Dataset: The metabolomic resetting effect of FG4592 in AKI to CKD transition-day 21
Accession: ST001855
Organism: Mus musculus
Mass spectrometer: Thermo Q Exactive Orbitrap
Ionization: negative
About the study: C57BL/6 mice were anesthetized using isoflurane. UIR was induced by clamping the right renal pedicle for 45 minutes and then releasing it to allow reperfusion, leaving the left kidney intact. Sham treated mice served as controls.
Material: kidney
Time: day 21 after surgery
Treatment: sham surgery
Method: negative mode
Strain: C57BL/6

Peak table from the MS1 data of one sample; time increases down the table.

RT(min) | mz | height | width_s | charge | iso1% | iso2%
1.70 | 366.141 | 2.6e5 | 5 | - | - | -
1.70 | 287.137 | 2.0e5 | 6 | - | - | -
1.70 | 423.180 | 2.0e5 | 6 | - | - | -
1.70 | 192.087 | 1.6e5 | 8 | - | - | -
1.70 | 368.157 | 1.6e5 | 6 | - | - | -
1.70 | 230.997 | 1.5e5 | 9 | - | - | -
1.70 | 238.093 | 1.4e5 | 9 | - | - | -
1.70 | 232.046 | 1.3e5 | 11 | - | - | -
1.70 | 322.210 | 1.1e5 | 6 | - | - | -
1.70 | 228.064 | 7.5e4 | 6 | - | - | -
1.70 | 287.166 | 3.5e4 | 33 | - | - | -
1.73 | 127.039 | 2.8e5 | 6 | - | - | -
1.73 | 187.119 | 2.2e5 | 8 | - | - | -
1.73 | 345.215 | 1.2e5 | 8 | - | - | -
1.73 | 302.136 | 9.5e4 | 5 | - | - | -
1.73 | 238.130 | 9.2e4 | 8 | - | - | -
1.73 | 246.075 | 6.6e4 | 8 | - | - | -
1.73 | 184.073 | 5.1e4 | 14 | - | - | -
1.73 | 127.002 | 4.4e4 | 18 | - | - | -
1.73 | 112.003 | 4.3e4 | 21 | - | - | -
1.75 | 283.142 | 5.6e5 | 6 | - | - | -
1.75 | 305.136 | 5.6e5 | 6 | - | - | -
1.75 | 178.061 | 4.3e5 | 11 | - | - | -
1.75 | 145.061 | 3.4e5 | 11 | - | - | -
1.75 | 133.013 | 3.3e5 | 13 | - | - | -
1.75 | 288.121 | 2.4e5 | 6 | - | - | -
1.75 | 301.152 | 1.9e5 | 5 | - | - | -
1.75 | 385.129 | 1.4e5 | 8 | - | - | -
1.75 | 299.137 | 6.1e4 | 8 | - | - | -
1.75 | 201.124 | 6.0e4 | 14 | - | - | -
1.75 | 205.035 | 5.3e4 | 11 | - | - | -
1.75 | 315.132 | 5.1e4 | 9 | - | - | -
1.75 | 185.008 | 3.6e4 | 8 | - | - | -
1.75 | 171.102 | 3.5e4 | 22 | - | - | -
1.75 | 124.050 | 2.7e4 | 16 | - | - | -
1.78 | 162.022 | 4.2e5 | 6 | - | - | -
1.78 | 173.008 | 3.3e5 | 6 | - | - | -
1.78 | 142.997 | 3.3e5 | 6 | - | - | -
1.78 | 98.023 | 2.5e5 | 6 | - | - | -
1.78 | 217.119 | 2.0e5 | 6 | - | - | -
1.78 | 187.072 | 2.0e5 | 8 | - | - | -
1.78 | 163.060 | 1.8e5 | 19 | - | - | -
1.78 | 287.089 | 1.5e5 | 8 | - | - | -
1.78 | 144.029 | 1.5e5 | 11 | - | - | -
1.78 | 140.034 | 1.3e5 | 47 | - | - | -
1.78 | 367.028 | 1.3e5 | 5 | - | - | -
1.78 | 231.098 | 1.1e5 | 6 | - | - | -
1.78 | 199.072 | 9.6e4 | 8 | - | - | -
1.78 | 334.145 | 8.0e4 | 6 | - | - | -
1.78 | 259.130 | 6.4e4 | 16 | - | - | -
1.78 | 95.024 | 4.4e4 | 33 | - | - | -
1.78 | 167.045 | 4.3e4 | 21 | - | - | -
1.78 | 122.032 | 4.2e4 | 19 | - | - | -
1.78 | 170.081 | 4.2e4 | 11 | - | - | -
1.78 | 212.056 | 4.0e4 | 14 | - | - | -
1.78 | 94.979 | 3.7e4 | 13 | - | - | -
1.78 | 109.028 | 3.0e4 | 21 | - | - | -
1.78 | 289.141 | 2.6e4 | 11 | - | - | -
1.80 | 201.088 | 5.1e5 | 6 | - | - | -
1.80 | 245.114 | 3.9e5 | 6 | 1 | 11 | -
1.80 | 117.054 | 3.7e5 | 9 | - | - | -
1.80 | 226.083 | 3.5e5 | 6 | - | - | -
1.80 | 196.108 | 2.9e5 | 6 | - | - | -
1.80 | 166.050 | 2.9e5 | 6 | - | - | -
1.80 | 276.109 | 2.5e5 | 5 | - | - | -
1.80 | 144.011 | 2.1e5 | 6 | - | - | -
1.80 | 246.098 | 2.0e5 | 5 | - | - | -
1.80 | 341.147 | 1.9e5 | 5 | - | - | -
1.80 | 198.077 | 1.8e5 | 6 | - | - | -
1.80 | 261.008 | 1.5e5 | 13 | - | - | -
1.80 | 186.076 | 1.2e5 | 6 | - | - | -
1.80 | 242.115 | 1.2e5 | 5 | - | - | -
1.80 | 175.024 | 1.2e5 | 28 | - | - | -
1.80 | 291.157 | 1.1e5 | 6 | - | - | -
1.80 | 226.996 | 1.1e5 | 6 | - | - | -
1.80 | 185.092 | 1.1e5 | 13 | - | - | -
1.80 | 365.157 | 1.0e5 | 8 | - | - | -
1.80 | 349.162 | 9.4e4 | 9 | - | - | -
1.80 | 122.060 | 8.8e4 | 8 | - | - | -
1.80 | 111.007 | 7.5e4 | 14 | - | - | -
1.80 | 120.011 | 6.9e4 | 13 | - | - | -
1.80 | 265.094 | 6.3e4 | 5 | - | - | -
1.80 | 228.099 | 6.0e4 | 13 | - | - | -
1.80 | 157.061 | 4.5e4 | 9 | - | - | -
1.80 | 174.022 | 3.5e4 | 18 | - | - | -
1.80 | 210.077 | 3.3e4 | 19 | - | - | -
1.80 | 163.050 | 3.2e4 | 15 | - | - | -
1.80 | 228.088 | 3.0e4 | 8 | - | - | -
1.80 | 125.042 | 2.7e4 | 24 | - | - | -
1.80 | 189.033 | 2.6e4 | 16 | - | - | -
1.83 | 202.072 | 2.8e5 | 10 | - | - | -
1.83 | 185.056 | 1.3e5 | 6 | - | - | -
1.83 | 89.020 | 9.6e4 | 13 | - | - | -
1.83 | 215.067 | 4.7e4 | 10 | - | - | -
1.83 | 109.039 | 4.3e4 | 15 | - | - | -
1.83 | 96.008 | 3.6e4 | 26 | - | - | -
1.83 | 227.129 | 3.0e4 | 15 | - | - | -
1.83 | 138.027 | 3.0e4 | 19 | - | - | -
1.83 | 225.113 | 3.0e4 | 19 | - | - | -
1.86 | 146.081 | 4.7e5 | 6 | - | - | -
1.86 | 215.019 | 1.4e5 | 12 | - | - | -
1.86 | 198.088 | 1.1e5 | 9 | - | - | -
1.86 | 188.056 | 9.0e4 | 24 | - | - | -
1.86 | 172.946 | 4.6e4 | 18 | - | - | -
1.86 | 178.072 | 3.0e4 | 12 | - | - | -
1.86 | 152.046 | 2.7e4 | 38 | - | - | -
1.88 | 227.115 | 4.9e5 | 7 | - | - | -
1.88 | 160.006 | 4.0e5 | 9 | - | - | -
1.88 | 123.019 | 5.9e4 | 17 | - | - | -
1.88 | 210.088 | 5.8e4 | 8 | - | - | -
1.88 | 178.054 | 5.1e4 | 7 | - | - | -
1.88 | 271.142 | 3.5e4 | 7 | - | - | -
1.88 | 187.041 | 3.1e4 | 7 | - | - | -
1.88 | 181.062 | 3.1e4 | 9 | - | - | -
1.91 | 195.033 | 1.8e5 | 7 | - | - | -
1.91 | 116.016 | 9.5e4 | 7 | - | - | -
1.91 | 340.125 | 7.1e4 | 7 | - | - | -
1.91 | 115.002 | 6.6e4 | 44 | - | - | -
1.91 | 237.055 | 3.8e4 | 6 | - | - | -
1.91 | 309.023 | 3.7e4 | 14 | - | - | -
1.91 | 128.029 | 2.9e4 | 10 | - | - | -
1.91 | 211.082 | 2.6e4 | 9 | - | - | -
1.94 | 325.018 | 3.9e5 | 10 | 1 | 10 | 9
1.94 | 185.081 | 1.1e5 | 7 | - | - | -
1.94 | 219.044 | 5.3e4 | 6 | - | - | -
1.94 | 305.019 | 3.5e4 | 9 | - | - | -
1.94 | 89.027 | 3.2e4 | 9 | - | - | -
1.94 | 100.003 | 3.0e4 | 18 | - | - | -
1.95 | 121.028 | 2.9e5 | 5 | - | - | -
1.95 | 320.093 | 8.6e4 | 5 | - | - | -
1.95 | 232.083 | 8.4e4 | 12 | - | - | -
1.95 | 141.091 | 5.3e4 | 6 | - | - | -
1.95 | 254.044 | 4.3e4 | 6 | - | - | -
1.95 | 275.995 | 3.1e4 | 3 | - | - | -
1.95 | 281.063 | 2.8e4 | 3 | - | - | -
1.95 | 184.994 | 2.7e4 | 5 | - | - | -
1.96 | 239.077 | 3.5e5 | 5 | 1 | 9 | -
1.96 | 292.998 | 5.7e4 | 3 | - | - | -
1.96 | 229.048 | 5.6e4 | 3 | - | - | -
1.96 | 247.963 | 2.9e4 | 11 | - | - | -
1.97 | 306.120 | 3.2e5 | 4 | 1 | 10 | -
1.97 | 299.137 | 9.8e4 | 3 | - | - | -
1.97 | 173.092 | 9.6e4 | 3 | - | - | -
1.97 | 267.110 | 8.9e4 | 4 | - | - | -
1.97 | 285.085 | 6.7e4 | 5 | - | - | -
1.97 | 237.040 | 4.5e4 | 3 | - | - | -
1.97 | 168.040 | 2.8e4 | 4 | - | - | -
1.97 | 157.097 | 2.7e4 | 2 | - | - | -
1.98 | 186.040 | 8.5e4 | 4 | - | - | -
1.98 | 230.103 | 5.5e4 | 4 | - | - | -
1.98 | 128.070 | 5.2e4 | 7 | - | - | -
1.98 | 259.142 | 5.2e4 | 3 | - | - | -
1.98 | 404.168 | 4.5e4 | 13 | - | - | -
1.98 | 212.999 | 3.0e4 | 13 | - | - | -
1.98 | 218.963 | 2.8e4 | 12 | - | - | -
1.98 | 205.071 | 2.7e4 | 8 | - | - | -
1.98 | 99.044 | 2.3e5 | 8 | - | - | -
1.98 | 157.013 | 2.7e4 | 12 | - | - | -
1.99 | 171.029 | 1.2e5 | 4 | - | - | -
1.99 | 83.049 | 1.0e5 | 3 | - | - | -
1.99 | 215.115 | 8.3e4 | 3 | - | - | -
1.99 | 270.956 | 5.6e4 | 4 | - | - | -
1.99 | 162.055 | 4.4e4 | 12 | - | - | -
1.99 | 542.071 | 4.0e4 | 3 | - | - | -
1.99 | 215.936 | 2.9e4 | 13 | - | - | -
1.99 | 154.946 | 2.8e4 | 8 | - | - | -
2.00 | 217.119 | 2.1e5 | 3 | - | - | -
2.00 | 260.024 | 1.5e5 | 4 | - | - | -
2.00 | 434.121 | 8.6e4 | 3 | - | - | -
2.00 | 163.024 | 7.5e4 | 27 | - | - | -
2.00 | 200.056 | 5.6e4 | 4 | - | - | -
2.00 | 216.013 | 2.9e4 | 24 | - | - | -
2.00 | 153.066 | 2.7e4 | 11 | - | - | -
2.01 | 242.997 | 4.5e5 | 3 | - | - | -
2.01 | 136.890 | 3.7e5 | 14 | - | - | -
2.01 | 258.992 | 1.4e5 | 4 | - | - | -
2.01 | 272.884 | 1.1e5 | 5 | - | - | -
2.01 | 286.026 | 5.5e4 | 3 | - | - | -
2.01 | 295.151 | 3.7e4 | 3 | - | - | -
2.01 | 173.013 | 3.5e4 | 3 | - | - | -
2.01 | 192.038 | 3.3e4 | 4 | - | - | -
2.01 | 104.016 | 3.3e4 | 3 | - | - | -
2.02 | 158.081 | 4.4e5 | 103 | 1 | 9 | -
2.02 | 273.110 | 2.1e5 | 3 | - | - | -
2.02 | 235.082 | 1.5e5 | 3 | - | - | -
2.02 | 397.184 | 9.2e4 | 4 | - | - | -
2.02 | 151.983 | 5.4e4 | 4 | - | - | -
2.02 | 137.891 | 5.1e4 | 71 | - | - | -
2.02 | 221.024 | 4.7e4 | 3 | - | - | -
2.02 | 210.931 | 2.6e4 | 7 | - | - | -
2.03 | 236.971 | 8.7e4 | 2 | - | - | -
2.03 | 351.057 | 3.1e4 | 2 | - | - | -
2.04 | 206.049 | 2.7e5 | 3 | - | - | -
2.04 | 112.050 | 2.2e5 | 5 | - | - | -
2.04 | 130.982 | 1.8e5 | 21 | - | - | -
2.04 | 194.012 | 1.6e5 | 14 | - | - | -
2.04 | 178.036 | 7.5e4 | 2 | - | - | -
2.05 | 442.053 | 4.6e5 | 3 | 2 | 34 | -
2.05 | 180.033 | 3.5e5 | 4 | - | - | -
2.05 | 277.087 | 1.5e5 | 2 | - | - | -
2.05 | 189.076 | 9.0e4 | 6 | - | - | -
2.05 | 215.092 | 7.3e4 | 6 | - | - | -
2.08 | 122.023 | 5.2e5 | 10 | - | - | -
2.08 | 274.094 | 4.6e5 | 5 | - | - | -
2.08 | 217.108 | 4.5e5 | 4 | - | - | -
2.08 | 168.066 | 3.8e5 | 4 | - | - | -
2.08 | 224.056 | 3.5e5 | 6 | - | - | -
2.08 | 174.076 | 3.5e5 | 6 | - | - | -
2.08 | 181.050 | 2.9e5 | 5 | - | - | -
2.08 | 112.015 | 2.6e5 | 4 | - | - | -
2.08 | 225.088 | 2.6e5 | 9 | - | - | -
2.08 | 184.061 | 2.6e5 | 6 | - | - | -
2.08 | 198.075 | 2.6e5 | 7 | - | - | -
2.08 | 126.030 | 2.4e5 | 34 | - | - | -
2.08 | 299.137 | 2.1e5 | 4 | - | - | -
2.08 | 190.017 | 2.1e5 | 5 | - | - | -
2.08 | 201.124 | 2.0e5 | 4 | - | - | -
2.08 | 217.119 | 2.0e5 | 4 | - | - | -
2.08 | 418.184 | 1.9e5 | 5 | - | - | -
2.08 | 181.036 | 1.6e5 | 5 | - | - | -
2.08 | 242.078 | 1.1e5 | 6 | - | - | -
2.08 | 230.103 | 1.0e5 | 8 | - | - | -
2.08 | 224.067 | 1.0e5 | 4 | - | - | -
2.08 | 263.078 | 9.8e4 | 4 | - | - | -
2.08 | 200.092 | 9.3e4 | 8 | - | - | -
2.08 | 162.022 | 8.1e4 | 8 | - | - | -
2.08 | 140.070 | 7.6e4 | 5 | - | - | -
2.08 | 287.125 | 7.0e4 | 3 | - | - | -
2.08 | 204.033 | 6.6e4 | 5 | - | - | -
2.08 | 161.081 | 6.5e4 | 5 | - | - | -
2.08 | 229.119 | 6.2e4 | 5 | - | - | -
2.08 | 242.067 | 6.0e4 | 8 | - | - | -
2.08 | 211.072 | 5.8e4 | 5 | - | - | -
2.08 | 196.061 | 5.4e4 | 8 | - | - | -
2.08 | 237.062 | 5.0e4 | 36 | - | - | -
2.08 | 139.039 | 4.8e4 | 6 | - | - | -
2.08 | 233.155 | 4.7e4 | 11 | - | - | -
2.10 | 318.029 | 5.4e5 | 4 | - | - | -
2.10 | 234.956 | 5.3e5 | 4 | - | - | -
2.10 | 104.034 | 4.4e5 | 23 | - | - | -
2.10 | 115.919 | 3.8e5 | 6 | - | - | -
2.10 | 342.988 | 3.8e5 | 4 | - | - | -
2.10 | 115.039 | 3.5e5 | 11 | - | - | -
2.10 | 131.034 | 3.4e5 | 23 | - | - | -
2.10 | 200.056 | 3.1e5 | 6 | - | - | -
2.10 | 129.054 | 2.7e5 | 76 | 1 | 11 | 14
2.10 | 163.039 | 2.3e5 | 6 | - | - | -
2.10 | 254.080 | 2.2e5 | 6 | - | - | -
2.10 | 244.059 | 2.0e5 | 6 | - | - | -
2.10 | 186.077 | 1.9e5 | 6 | - | - | -
2.10 | 211.108 | 1.6e5 | 8 | - | - | -
2.10 | 174.022 | 1.4e5 | 6 | - | - | -
2.10 | 175.060 | 1.3e5 | 11 | - | - | -
2.10 | 152.034 | 1.3e5 | 10 | - | - | -
2.10 | 191.019 | 1.3e5 | 6 | - | - | -
2.10 | 100.039 | 1.1e5 | 6 | - | - | -
2.10 | 170.045 | 1.1e5 | 6 | - | - | -
2.10 | 157.049 | 9.3e4 | 8 | - | - | -
2.10 | 141.055 | 5.1e4 | 11 | - | - | -
2.10 | 213.088 | 4.4e4 | 16 | - | - | -
2.10 | 276.019 | 3.7e4 | 9 | - | - | -
2.10 | 169.086 | 2.7e4 | 25 | - | - | -
2.12 | 134.046 | 4.9e5 | 49 | 1 | 10 | -
2.12 | 360.999 | 2.4e5 | 7 | - | - | -
2.12 | 194.045 | 7.4e4 | 9 | - | - | -
2.12 | 189.113 | 5.6e4 | 5 | - | - | -
2.12 | 164.038 | 5.4e4 | 8 | - | - | -
2.12 | 201.113 | 4.2e4 | 16 | - | - | -
2.12 | 208.061 | 3.7e4 | 6 | - | - | -
2.15 | 172.957 | 4.6e5 | 7 | - | - | -
2.15 | 117.927 | 2.0e5 | 134 | - | - | -
2.15 | 230.012 | 1.6e5 | 5 | - | - | -
2.15 | 260.046 | 1.3e5 | 5 | - | - | -
2.15 | 146.027 | 1.3e5 | 9 | - | - | -
2.15 | 186.022 | 9.9e4 | 9 | - | - | -
2.15 | 214.022 | 9.5e4 | 6 | - | - | -
2.15 | 206.012 | 8.4e4 | 6 | - | - | -
2.15 | 100.932 | 8.3e4 | 6 | - | - | -
2.15 | 246.065 | 7.5e4 | 5 | - | - | -
2.15 | 182.045 | 7.4e4 | 13 | - | - | -
2.15 | 132.922 | 6.2e4 | 7 | - | - | -
2.15 | 327.024 | 5.0e4 | 8 | - | - | -
2.15 | 243.135 | 4.8e4 | 6 | - | - | -
2.15 | 165.066 | 4.6e4 | 12 | - | - | -
2.15 | 269.015 | 3.9e4 | 11 | - | - | -
2.15 | 152.071 | 3.1e4 | 11 | - | - | -
2.17 | 176.038 | 4.9e5 | 7 | - | - | -
2.17 | 208.934 | 3.6e5 | 11 | - | - | -
2.17 | 215.032 | 1.7e5 | 9 | - | - | -
2.17 | 210.931 | 1.6e5 | 5 | - | - | -
2.17 | 135.894 | 1.3e5 | 28 | - | - | -
2.17 | 171.007 | 7.5e4 | 6 | - | - | -
2.17 | 218.963 | 5.9e4 | 9 | - | - | -
2.17 | 217.029 | 5.8e4 | 12 | - | - | -
2.17 | 192.981 | 4.1e4 | 7 | - | - | -
2.17 | 179.034 | 2.7e4 | 31 | - | - | -
2.20 | 121.028 | 3.3e5 | 17 | - | - | -
2.20 | 130.982 | 2.1e5 | 6 | - | - | -
2.20 | 203.997 | 1.1e5 | 13 | - | - | -
2.20 | 161.035 | 3.4e4 | 46 | - | - | -
2.22 | 171.946 | 3.8e5 | 27 | - | - | -
2.22 | 172.946 | 4.7e4 | 19 | - | - | -
2.22 | 131.045 | 2.7e4 | 6 | - | - | -
2.23 | 132.899 | 6.4e4 | 77 | - | - | -
2.23 | 159.981 | 3.1e4 | 38 | - | - | -
2.23 | 188.035 | 2.7e4 | 12 | - | - | -
2.25 | 122.023 | 4.8e5 | 6 | - | - | -
2.25 | 131.034 | 2.6e5 | 3 | - | - | -
2.26 | 159.978 | 1.3e5 | 44 | - | - | -
2.26 | 194.913 | 2.9e4 | 7 | - | - | -
2.28 | 174.955 | 5.1e5 | 15 | - | - | -
2.28 | 145.050 | 3.3e5 | 12 | - | - | -
2.28 | 127.014 | 1.7e5 | 119 | - | - | -
2.28 | 143.914 | 1.6e5 | 12 | - | - | -
2.28 | 160.975 | 1.5e5 | 71 | - | - | -
2.28 | 177.902 | 4.0e4 | 54 | - | - | -
2.28 | 134.896 | 3.2e4 | 13 | - | - | -
2.28 | 278.982 | 3.1e4 | 5 | - | - | -
2.29 | 121.028 | 3.3e5 | 6 | - | - | -
2.29 | 194.896 | 3.6e4 | 14 | - | - | -
2.29 | 132.980 | 3.5e4 | 58 | - | - | -
2.29 | 162.055 | 2.9e4 | 8 | - | - | -
2.31 | 118.050 | 3.7e5 | 3 | - | - | -
2.31 | 125.034 | 1.8e5 | 11 | - | - | -
2.31 | 292.141 | 1.2e5 | 16 | 1 | 15 | -
2.31 | 135.011 | 2.6e4 | 29 | - | - | -
2.31 | 131.034 | 2.4e5 | 3 | - | - | -
2.32 | 118.050 | 4.4e5 | 4 | - | - | -
2.33 | 154.061 | 7.3e4 | 24 | - | - | -
2.36 | 142.050 | 2.6e5 | 1 | - | - | -
2.37 | 118.050 | 3.8e5 | 7 | - | - | -
2.37 | 130.982 | 2.1e5 | 25 | - | - | -
2.37 | 163.014 | 2.8e4 | 89 | - | - | -
2.38 | 136.890 | 3.3e5 | 7 | - | - | -
2.38 | 138.055 | 1.6e5 | 14 | - | - | -
2.38 | 143.914 | 1.5e5 | 6 | - | - | -
2.38 | 134.895 | 3.1e4 | 27 | - | - | -
2.38 | 145.050 | 2.5e5 | 7 | - | - | -
2.38 | 225.113 | 3.0e4 | 8 | - | - | -
2.40 | 121.028 | 3.1e5 | 4 | - | - | -
2.40 | 192.911 | 2.5e5 | 55 | - | - | -
2.41 | 255.881 | 3.7e4 | 32 | - | - | -
2.41 | 165.074 | 2.6e4 | 3 | - | - | -
2.42 | 131.034 | 2.5e5 | 4 | - | - | -
2.42 | 197.902 | 2.9e4 | 22 | - | - | -
2.42 | 194.915 | 3.5e4 | 44 | - | - | -
2.43 | 116.034 | 2.4e5 | 6 | - | - | -
2.44 | 122.023 | 4.7e5 | 11 | - | - | -
2.44 | 158.081 | 3.6e5 | 103 | - | - | -
2.44 | 121.028 | 3.1e5 | 7 | - | - | -
2.44 | 96.968 | 2.1e5 | 7 | - | - | -
2.44 | 196.903 | 2.0e5 | 55 | - | - | -
2.44 | 350.861 | 8.1e4 | 46 | - | - | -
2.44 | 274.881 | 7.2e4 | 49 | - | - | -
2.44 | 270.889 | 4.1e4 | 32 | - | - | -
2.45 | 136.890 | 3.2e5 | 4 | - | - | -
2.45 | 124.039 | 3.0e5 | 13 | - | - | -
2.45 | 137.023 | 2.9e5 | 5 | - | - | -
2.45 | 142.050 | 2.9e5 | 14 | - | - | -
2.45 | 129.018 | 1.9e5 | 14 | 1 | 8 | -
2.45 | 147.029 | 1.5e5 | 8 | - | - | -
2.45 | 135.894 | 1.3e5 | 12 | - | - | -
2.45 | 126.030 | 1.2e5 | 9 | - | - | -
2.45 | 240.871 | 4.8e4 | 52 | - | - | -
2.45 | 346.056 | 3.1e4 | 9 | - | - | -
2.45 | 239.871 | 2.7e4 | 8 | - | - | -
2.47 | 87.007 | 4.8e5 | 4 | - | - | -
2.47 | 89.026 | 4.4e4 | 7 | - | - | -
2.48 | 131.983 | 3.0e4 | 40 | - | - | -
2.49 | 131.034 | 2.2e5 | 2 | - | - | -
2.49 | 118.050 | 3.5e5 | 3 | - | - | -
2.50 | 145.097 | 2.1e5 | 3 | - | - | -
2.50 | 136.033 | 1.5e5 | 7 | - | - | -
2.50 | 194.896 | 3.5e4 | 11 | - | - | -
2.50 | 118.926 | 5.4e4 | 60 | - | - | -
2.51 | 131.034 | 2.4e5 | 1 | - | - | -
2.51 | 235.954 | 9.2e4 | 33 | - | - | -
2.51 | 91.002 | 1.5e5 | 10 | - | - | -
2.51 | 313.932 | 4.8e4 | 27 | - | - | -
2.52 | 145.050 | 2.4e5 | 2 | - | - | -
2.52 | 116.034 | 1.8e5 | 2 | - | - | -
2.52 | 155.009 | 3.1e4 | 23 | - | - | -
2.53 | 118.050 | 3.6e5 | 5 | - | - | -
2.53 | 216.013 | 3.4e4 | 13 | - | - | -
2.53 | 226.966 | 3.1e4 | 27 | - | - | -
2.53 | 174.076 | 2.7e4 | 32 | - | - | -
2.54 | 104.034 | 2.5e5 | 3 | - | - | -
2.55 | 145.050 | 2.5e5 | 2 | - | - | -
2.56 | 122.023 | 4.6e5 | 8 | - | - | -
2.56 | 121.028 | 3.1e5 | 6 | - | - | -
2.56 | 137.023 | 2.7e5 | 4 | - | - | -
2.56 | 131.034 | 2.5e5 | 3 | - | - | -
2.56 | 116.034 | 2.2e5 | 9 | 1 | 6 | -
2.56 | 201.135 | 2.1e5 | 17 | - | - | -
2.56 | 145.097 | 1.9e5 | 6 | - | - | -
2.56 | 273.884 | 1.4e5 | 52 | - | - | -
2.56 | 238.870 | 3.7e4 | 38 | - | - | -
2.58 | 145.050 | 2.3e5 | 5 | - | - | -
2.58 | 242.997 | 3.3e4 | 6 | - | - | -
2.58 | 161.023 | 3.1e4 | 25 | - | - | -
